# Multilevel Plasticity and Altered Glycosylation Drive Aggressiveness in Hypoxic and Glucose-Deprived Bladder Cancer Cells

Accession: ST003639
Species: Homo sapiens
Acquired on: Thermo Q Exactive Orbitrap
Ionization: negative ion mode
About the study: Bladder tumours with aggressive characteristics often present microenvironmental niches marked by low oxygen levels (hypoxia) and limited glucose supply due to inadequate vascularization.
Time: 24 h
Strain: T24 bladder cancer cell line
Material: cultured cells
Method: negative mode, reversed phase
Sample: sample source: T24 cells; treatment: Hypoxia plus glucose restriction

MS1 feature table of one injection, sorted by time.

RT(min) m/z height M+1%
4.87 241.1450 1.1e5 -
4.87 187.8685 6.3e4 -
4.87 195.8882 5.9e4 -
4.89 397.0270 1.1e5 -
4.89 387.8428 8.3e4 -
4.91 203.9368 2.0e5 -
4.91 226.9657 1.1e5 -
4.91 156.8949 1.0e5 -
4.91 227.2019 6.8e4 -
4.91 211.9082 6.2e4 -
4.91 174.9333 6.1e4 -
4.93 132.9911 6.4e4 -
4.93 109.0510 5.9e4 -
4.93 313.8311 5.6e4 -
4.95 288.8074 1.0e5 -
4.95 318.9075 8.1e4 -
4.95 322.9176 8.1e4 -
4.95 376.8522 6.7e4 -
4.98 386.8425 5.1e5 -
4.98 318.8921 2.4e5 -
4.98 312.8555 2.3e5 -
4.98 196.9263 1.3e5 -
4.98 176.9689 7.6e4 -
4.98 135.9702 7.3e4 -
4.98 317.8809 7.0e4 -
4.98 273.0440 6.8e4 -
4.98 283.2650 6.5e4 -
4.98 149.8866 6.2e4 -
4.98 229.9643 6.0e4 -
5.00 197.0202 2.2e5 -
5.00 224.9794 1.4e5 -
5.00 272.8837 1.4e5 -
5.00 266.8860 1.3e5 -
5.00 118.9654 1.2e5 -
5.00 226.9133 1.1e5 -
5.00 408.7899 1.1e5 -
5.00 150.9149 8.7e4 -
5.00 296.9485 6.8e4 -
5.00 278.9108 6.2e4 -
5.02 321.8901 1.9e5 -
